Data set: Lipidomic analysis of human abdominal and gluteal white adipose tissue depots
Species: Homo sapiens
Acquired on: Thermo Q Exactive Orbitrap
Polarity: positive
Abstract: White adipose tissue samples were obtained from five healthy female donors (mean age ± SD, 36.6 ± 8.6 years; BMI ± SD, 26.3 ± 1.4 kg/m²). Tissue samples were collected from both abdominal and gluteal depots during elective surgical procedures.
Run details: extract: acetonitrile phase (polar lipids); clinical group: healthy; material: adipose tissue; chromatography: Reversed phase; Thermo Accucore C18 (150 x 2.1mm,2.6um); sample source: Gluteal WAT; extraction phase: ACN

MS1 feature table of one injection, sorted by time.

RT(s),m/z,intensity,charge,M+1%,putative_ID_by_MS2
231,440.4110,9.9e6,1,30,C27H54NO3+
231,482.3622,7.1e5,1,27,C24H53NO6P+
233,358.3687,3.1e6,1,24,
233,540.4483,1.8e6,1,29,
233,438.2991,9.3e5,-,-,C21H45NO6P+
239,404.3017,1.6e7,1,23,
239,409.2568,7.4e6,1,22,
239,432.3330,5.8e6,1,25,
239,271.1909,3.4e6,-,-,C15H27O4+
239,425.2309,2.9e6,-,-,
239,496.4219,2.7e6,1,29,
239,672.5273,7.3e5,1,44,
244,452.3955,4.3e6,1,27,
244,628.5006,1.0e6,1,35,C32H70NO10+
247,515.2910,4.3e6,1,25,
247,263.0086,8.6e5,-,-,
247,532.3176,6.6e5,-,-,
249,584.4744,1.2e6,1,36,
252,300.2901,2.4e6,1,20,NAE 16:0; C18H37NO2 [M+H]+
252,408.3692,1.3e6,1,23,
255,430.3901,1.9e6,1,25,C25H52NO4+
255,540.4482,1.5e6,1,30,
257,645.4673,6.3e5,2,64,
260,554.1773,1.7e6,1,46,
260,623.4540,8.0e5,2,64,
260,371.1020,6.5e5,-,-,
263,383.2048,5.3e6,-,-,
263,601.4410,8.4e5,2,65,
265,515.2909,5.2e6,1,26,
265,532.3175,1.2e6,1,26,
265,537.2729,7.0e5,-,-,
268,579.4278,8.1e5,2,65,
271,557.4146,9.0e5,2,60,
273,728.4857,9.1e5,-,-,
273,535.4016,7.7e5,2,58,
276,524.3724,6.4e6,1,29,LPC 18:0; C26H54NO7P [M+H]+
279,423.2878,7.5e5,-,-,
279,513.3885,7.0e5,2,49,
281,692.3101,3.2e6,1,31,
281,697.2655,9.6e5,-,-,
281,720.3414,7.4e5,-,-,
281,364.3427,6.9e5,1,21,
284,482.3252,6.6e5,-,-,
289,384.2082,1.1e6,1,15,
292,738.3889,1.1e6,-,-,
292,717.4598,1.0e6,-,-,
297,362.2982,2.2e6,2,44,
297,902.3961,9.6e5,-,-,
300,723.5892,1.0e6,1,46,
300,802.5225,8.6e5,-,-,
300,807.4778,8.2e5,-,-,
303,340.2850,3.5e6,2,47,
303,679.5632,1.1e6,1,47,
305,504.3694,1.5e6,-,-,
305,747.5350,6.7e5,2,78,
308,725.5218,1.0e6,2,71,
308,458.4213,7.4e5,1,26,C27H56NO4+
313,692.3100,2.4e6,1,29,
313,703.5089,1.3e6,2,77,
313,697.2653,9.0e5,-,-,
316,468.4420,3.2e6,1,31,
316,681.4957,1.6e6,2,76,
318,628.1959,2.0e6,1,54,
318,659.4827,2.0e6,2,77,
321,637.4695,2.3e6,2,69,
326,918.6223,1.1e7,1,61,
326,923.5773,7.6e6,1,62,
326,939.5511,3.6e6,1,63,
326,615.4565,2.6e6,2,64,
326,946.6530,2.4e6,1,66,
326,284.2953,1.6e6,1,20,
329,593.4434,3.0e6,2,62,
332,571.4303,2.6e6,2,69,
332,328.3216,1.8e6,-,-,
334,549.4172,2.5e6,2,61,
337,413.2671,2.6e7,1,26,
337,436.3431,1.7e7,1,29,C26H46NO4+
337,429.2411,5.4e6,1,24,
337,540.4274,3.4e6,1,36,C31H58NO6+
337,803.5447,1.6e6,1,53,
337,422.3273,8.2e5,1,34,C25H44NO4+
337,454.2934,6.3e5,1,31,
340,391.2851,2.9e7,1,26,
340,527.4041,2.0e6,2,49,
340,279.1596,1.5e6,1,19,C16H23O4+
340,458.4216,7.2e5,-,-,C27H56NO4+
342,746.4600,2.5e6,1,50,
342,751.4153,1.7e6,1,44,
342,476.3302,1.1e6,1,33,
342,774.4912,8.1e5,1,47,
342,790.5603,7.9e5,1,54,C42H81NO10P+
342,459.3032,6.9e5,-,-,
345,510.4529,1.6e6,1,35,
345,505.3908,1.5e6,2,60,
345,554.4792,9.3e5,1,37,
348,371.3162,1.2e7,1,23,Di(2-ethylhexyl) adipate; C22H42O4 [M+H]+
348,393.2983,9.2e6,1,25,
348,416.3741,5.7e6,1,27,
348,388.3429,1.5e6,1,28,
348,483.3779,1.1e6,2,58,
348,409.2722,8.8e5,1,25,
353,451.3191,7.2e7,1,26,
353,473.3010,3.3e7,1,26,
353,496.3769,2.6e7,1,27,
353,489.2750,2.7e6,1,25,
353,482.3612,2.1e6,-,-,
353,499.2969,1.7e6,1,27,
353,522.3733,1.7e6,-,-,
353,477.3155,1.0e6,-,-,
353,468.3457,7.1e5,-,-,
353,863.5782,6.2e5,-,-,
353,461.3643,6.2e5,2,47,
358,504.3613,9.3e5,1,31,
366,934.6424,3.0e6,1,64,
366,955.5714,1.5e6,1,60,
366,939.5976,1.1e6,-,-,
372,368.4257,3.6e6,1,26,
374,702.2152,1.5e6,1,63,
380,354.3009,1.7e6,2,46,
380,376.3148,7.8e5,2,45,
382,441.2986,2.3e6,1,30,
385,464.3749,1.2e6,1,29,
388,565.4056,1.5e6,1,44,Canthaxanthin (Euglenanone); C40H52O2 [M+H]+
390,713.4624,2.6e6,-,-,
390,419.3166,2.0e6,1,28,
390,718.4178,1.9e6,-,-,
390,734.3919,9.9e5,1,52,
390,696.4354,6.5e5,1,41,C36H55FN9O4+
390,741.4939,6.3e5,-,-,
393,259.1698,1.9e6,1,18,
393,712.4540,8.2e5,-,-,
393,639.3655,6.5e5,1,41,
396,503.3298,2.1e6,-,-,
396,548.3879,9.5e5,-,-,
404,490.4031,7.3e5,1,27,
409,312.3267,8.9e5,1,23,
414,455.3144,9.6e5,1,29,
414,433.3325,7.8e5,1,31,
417,338.3425,4.8e6,1,24,
417,360.3246,7.8e5,1,23,
419,493.3513,2.4e6,1,30,
419,509.3255,6.0e5,-,-,
422,488.3960,3.2e6,1,31,
422,516.4273,2.0e6,1,33,C29H54O6 [M+NH4]+
427,552.1983,1.2e6,1,50,
430,776.2341,1.3e6,1,69,
433,568.4587,1.7e6,1,35,C33H62NO6+
433,253.1805,1.0e6,-,-,C15H25O3+
443,492.4062,2.4e6,1,33,
446,469.3303,5.7e6,1,32,
446,485.3043,1.2e6,1,32,
449,447.3481,4.0e6,1,30,
457,469.3662,1.9e6,1,36,
457,429.3740,1.2e6,1,39,C29H49O2+
473,483.3458,6.9e5,1,33,
484,540.4278,7.1e5,1,37,
489,516.4274,6.6e6,1,33,C29H54O6 [M+NH4]+
489,521.3827,5.4e6,1,32,C29H54O6 [M+Na]+
489,544.4586,2.9e6,1,36,C31H58O6 [M+NH4]+
489,902.5774,2.9e6,1,49,PI 38:5; C47H81O13P [M+NH4]+
489,537.3567,1.8e6,1,32,
489,876.5616,1.8e6,1,50,
489,907.5326,6.2e5,1,53,C47H81O13P [M+Na]+
492,850.2529,8.6e5,1,84,
497,429.3738,9.4e5,1,32,C29H49O2+
500,626.2170,1.7e6,1,55,
502,830.5711,1.4e6,1,54,
502,678.5083,8.3e5,1,40,PC 28:0; C36H72NO8P [M+H]+
505,675.5450,1.3e7,1,42,SM 32:1;O2; C37H75N2O6P [M+H]+
505,697.5269,8.5e5,1,41,C37H75N2NaO6P+
508,704.5237,3.1e6,1,45,PC 30:1; C38H74NO8P [M+H]+
508,754.5396,1.8e6,1,48,
510,701.5606,1.8e7,1,44,SM 34:2;O2; C39H77N2O6P [M+H]+
510,780.5550,4.0e6,-,-,C44H78NO8P [M+H]+
510,553.3912,2.2e6,1,35,
510,531.4091,1.7e6,1,33,
510,723.5424,1.2e6,1,45,C39H77N2NaO6P+
513,955.7586,2.7e6,1,60,
513,950.8034,1.9e6,1,64,
513,760.5134,1.6e6,1,46,PS 34:2; C40H74NO10P [M+H]+
513,933.7765,8.9e5,1,68,
521,730.5396,9.1e6,1,44,C40H77NO8P+
524,756.5553,1.7e7,1,46,
524,806.5709,5.2e6,1,51,PC 38:6; C46H80NO8P [M+H]+
524,778.5372,9.3e5,1,45,C42H78NO8P [M+Na]+
526,786.5290,8.5e5,1,43,PS 36:3; C42H76NO10P [M+H]+
526,1194.8211,7.6e5,1,77,
532,759.5904,1.9e6,1,45,
532,570.5485,8.6e5,1,40,
537,780.5554,1.2e7,1,48,C44H78NO8P [M+H]+
537,802.5372,6.2e5,1,56,C44H78NO8P [M+Na]+
540,782.5701,7.5e6,1,44,
545,692.5243,6.1e5,1,41,PC 29:0; C37H74NO8P [M+H]+
548,689.5609,7.5e6,1,44,
548,718.5398,2.1e6,1,43,
548,768.5555,1.5e6,1,44,
551,924.2720,7.9e5,1,79,
556,836.5451,2.6e6,1,54,PS 40:6; C46H78NO10P [M+H]+
564,904.5924,1.9e7,1,51,
564,744.5551,7.2e6,1,46,C41H78NO8P [M+H]+
564,909.5475,4.7e6,1,52,
564,627.5359,4.0e6,1,47,
564,887.5660,3.8e6,1,50,
564,832.5863,2.4e6,1,55,PC 40:7; C48H82NO8P [M+H]+
564,931.5295,1.9e6,1,51,
564,828.5526,1.3e6,1,53,
564,770.5699,1.2e6,1,53,C43H81NO8P+
564,766.5363,8.7e5,1,46,
564,355.2847,7.5e5,1,21,C21H39O4+
567,806.5707,1.3e7,1,50,C46H81NO8P+
567,544.4585,1.1e7,1,35,C31H58O6 [M+NH4]+
567,549.4138,8.5e6,1,34,C31H58O6 [M+Na]+
567,572.4896,4.4e6,1,34,
567,565.3877,2.5e6,1,36,
569,762.5294,3.8e6,1,44,C40H77NO10P+
569,790.5761,2.5e6,1,50,PC O-38:7; C46H80NO7P [M+H]+
569,700.2357,1.8e6,1,64,
569,569.3825,1.3e6,1,33,
569,547.4006,1.1e6,1,37,
569,784.5121,6.8e5,-,-,
572,764.5603,8.6e6,1,48,PC O-36:6; C44H78NO7P [M+H]+
575,812.5448,4.3e6,1,48,
575,536.1667,1.0e6,1,47,
575,834.5269,7.1e5,1,54,
578,838.5604,1.3e6,1,47,
583,792.5896,2.3e6,1,47,PC O-38:6; C46H82NO7P [M+H]+
583,764.5238,1.4e6,1,38,C43H75NO8P+
583,752.5591,7.2e5,-,-,C43H78NO7P [M+H]+
586,808.5851,3.3e7,1,53,
586,706.5387,2.5e7,1,42,PC 30:0; C38H76NO8P [M+H]+
586,788.5435,2.1e7,1,47,C42H79NO10P+
586,740.5593,5.1e6,1,42,PC O-34:4; C42H78NO7P [M+H]+
586,830.5670,4.9e6,1,55,
586,728.5206,4.0e6,1,42,
586,767.5781,1.9e6,-,-,
586,832.5084,1.1e6,1,36,
586,792.5508,8.1e5,-,-,
588,703.5757,1.9e8,1,45,
588,782.5697,1.8e8,1,49,
588,732.5543,1.3e8,1,44,
588,725.5575,3.5e7,1,44,
588,804.5514,2.7e7,1,49,
588,738.6472,2.0e7,1,45,
588,754.5362,1.8e7,1,47,
588,810.5270,3.6e6,1,48,C42H78NNaO10P+
588,760.6289,3.5e6,1,49,
588,793.5455,2.7e6,1,39,
588,822.5232,2.5e6,1,47,
588,872.5388,2.4e6,1,53,
588,748.5280,2.0e6,1,48,C43H75NO7P+
588,820.5251,1.8e6,1,58,
588,765.0546,1.6e6,1,44,
588,770.5103,1.4e6,1,47,
588,740.0463,1.3e6,1,49,
588,779.5435,1.3e6,2,101,
588,729.5684,9.9e5,-,-,
588,737.6409,9.1e5,-,-,
588,726.0590,8.9e5,-,-,
588,805.0524,7.9e5,-,-,
591,722.5127,4.3e6,1,45,C41H73NO7P+
591,834.6009,1.4e6,1,53,PC 40:6; C48H84NO8P [M+H]+
591,744.4950,6.8e5,1,54,
597,816.5914,1.5e6,1,61,PC O-40:8; C48H82NO7P [M+H]+
597,751.5728,8.0e5,1,38,C41H81N2O6P [M+Na]+
597,536.5041,7.4e5,1,45,
597,558.4868,6.4e5,-,-,
599,784.5842,1.1e8,1,48,
599,806.5664,1.6e7,1,47,
599,790.5748,6.8e6,1,51,C46H81NO7P+
599,729.5922,5.2e6,1,44,SM 36:2;O2; C41H81N2O6P [M+H]+
599,874.5543,1.6e6,1,53,
599,728.5624,1.4e6,-,-,C41H78NO7P [M+H]+
599,812.5560,1.0e6,1,54,
599,753.0548,9.7e5,2,91,
599,754.5741,8.4e5,1,44,
599,768.0462,6.6e5,-,-,
599,793.0525,6.1e5,-,-,
602,758.5708,4.5e8,1,47,C42H81NO8P+
602,780.5516,6.5e7,1,47,C42H80NNaO8P+
602,848.5391,8.0e6,1,50,
602,796.5251,4.1e6,1,43,C42H80KNO8P+
602,766.5380,3.3e6,1,58,C43H77NO8P+
602,865.5293,2.1e6,1,45,
602,794.0609,1.9e6,2,56,
602,838.5096,9.7e5,1,55,
605,781.0530,5.2e6,1,19,
605,758.5141,3.1e6,1,44,
605,814.5596,3.0e6,-,-,
605,769.5609,1.8e6,2,88,
605,916.5277,1.0e6,1,56,
605,698.5120,7.5e5,1,41,C39H73NO7P+
605,836.5431,6.4e5,1,54,
607,740.5246,7.6e6,1,47,C41H75NO8P+
607,762.5059,9.7e5,1,55,
607,690.5083,9.6e5,1,51,
610,717.5917,1.6e6,1,43,SM 35:1;O2; C40H81N2O6P [M+H]+
613,818.6054,1.3e6,1,54,
615,730.5753,6.3e5,1,44,
618,742.5401,2.7e6,1,46,C41H76NO8P [M+H]+
618,811.6041,2.3e6,1,30,
618,774.5440,1.5e6,1,42,C45H77NO7P+
621,716.5243,5.8e6,1,42,C39H74NO8P [M+H]+
621,748.5293,5.6e6,1,51,
621,770.5109,8.9e5,1,45,
621,738.5061,7.8e5,1,42,C39H74NNaO8P+
624,753.6149,1.4e8,1,46,
624,792.5905,2.6e7,1,50,C46H83NO7P+
624,775.5956,1.9e7,1,45,
624,752.6089,9.1e6,-,-,
624,814.5722,4.0e6,1,55,
624,843.5833,2.3e6,1,44,
624,509.5049,7.2e5,1,34,
626,766.5752,8.5e7,1,50,PC O-36:5; C44H80NO7P [M+H]+
626,788.5569,1.4e7,1,47,
626,705.5918,8.0e6,1,43,
626,727.5734,1.3e6,1,43,C39H81N2O6P [M+Na]+
626,794.5675,9.0e5,-,-,
626,856.5437,8.2e5,1,48,
626,753.5586,6.5e5,-,-,
629,716.5601,1.8e7,1,44,PC O-32:2; C40H78NO7P [M+H]+
629,746.5712,9.8e6,1,46,
629,772.5856,6.9e6,1,50,C43H82NO8P [M+H]+
629,690.5444,5.6e6,1,42,C38H77NO7P+
629,720.5550,5.4e6,1,42,C39H79NO8P+
629,738.5425,2.6e6,1,48,
629,840.5753,1.2e6,1,49,
629,768.5516,9.9e5,1,57,
629,712.5268,9.4e5,1,37,C38H76NNaO7P+
632,796.5847,2.0e6,1,59,C45H83NO8P+
632,490.4264,1.7e6,1,34,alpha-TOCHOPHERYL ACETATE; C31H52O3 [M+NH4]+
634,717.5920,2.5e6,1,41,
637,794.6053,1.6e7,1,50,PC O-38:5; C46H84NO7P [M+H]+
637,816.5879,2.3e6,1,51,
637,766.5409,1.8e6,1,48,
640,774.2532,1.2e6,1,65,
640,820.6212,7.8e5,1,42,
642,742.5753,1.6e8,1,47,
642,768.5898,5.5e7,1,48,PC O-36:4; C44H82NO7P [M+H]+
642,764.5557,2.2e7,1,50,C42H80NO7P [M+Na]+
642,750.5433,2.0e7,1,48,C43H77NO7P+
642,772.5261,2.5e6,1,46,
642,692.5590,1.2e6,1,43,PC O-30:0; C38H78NO7P [M+H]+
642,832.5440,1.1e6,1,54,
642,711.5674,9.8e5,1,41,
642,794.5090,9.0e5,1,46,
642,798.5986,7.0e5,1,50,
645,724.5283,5.6e7,1,43,C41H75NO7P+
645,746.5100,6.3e6,1,46,
645,718.5736,4.5e6,1,48,PC O-32:1; C40H80NO7P [M+H]+
645,572.4889,2.3e6,1,34,TG 30:0; C33H62O6 [M+NH4]+
645,768.4945,1.9e6,1,48,
645,577.4443,1.5e6,1,32,
645,776.5583,1.1e6,1,73,
645,780.5268,1.1e6,1,36,
648,663.4547,1.6e8,1,46,Tris(2;4-di-tert-butylphenyl)phosphate; C42H63O4P [M+H]+
648,680.4809,1.1e8,1,46,
648,708.5122,5.8e7,1,47,
648,685.4359,4.8e7,1,46,
648,790.5607,2.4e7,-,-,
648,701.4102,1.4e7,1,45,
648,694.4964,5.2e6,1,44,
648,723.5107,4.7e6,-,-,
648,812.5415,3.7e6,1,50,
648,780.5896,2.9e6,1,50,C45H82NO7P [M+H]+
648,726.4633,2.3e6,1,48,
648,674.5126,2.1e6,1,37,
648,736.5441,1.3e6,1,39,
648,834.5233,1.1e6,1,76,
648,722.5290,9.1e5,-,-,
648,721.5079,6.2e5,-,-,
650,610.1850,5.9e6,1,58,
650,834.6009,4.2e6,1,60,PC 40:6; C48H84NO8P [M+H]+
653,770.6048,2.5e7,1,45,
659,726.5436,9.7e6,1,44,C41H76NO7P [M+H]+
659,748.5250,1.4e6,1,49,
661,744.5902,3.4e7,1,45,
664,700.5284,2.7e7,1,44,C39H75NO7P+
664,722.5100,4.4e6,-,-,C39H74NNaO7P+
664,744.4960,1.4e6,1,50,
667,756.5913,5.2e6,1,49,C43H83NO7P+
669,782.5671,5.5e7,1,48,C42H82NNaO8P+
669,783.0686,3.6e6,1,23,
669,798.5405,3.4e6,1,45,
669,760.5299,3.1e6,1,35,
669,738.5443,2.8e6,1,45,
669,760.6585,2.0e6,1,44,
669,792.5537,1.6e6,1,66,
669,730.5752,1.6e6,1,42,
669,867.5456,1.6e6,1,48,
669,795.5729,1.3e6,2,86,
669,760.4938,8.8e5,1,42,
672,760.5865,3.5e8,1,46,C42H82NO8P [M+H]+
672,850.5546,7.3e6,1,46,
672,807.5751,1.8e6,2,83,
672,771.5746,1.2e6,2,118,
672,704.5569,1.1e6,1,40,
672,797.6243,1.0e6,-,-,
672,918.5420,8.9e5,1,73,
672,840.5257,7.7e5,-,-,
672,770.0612,7.3e5,1,34,
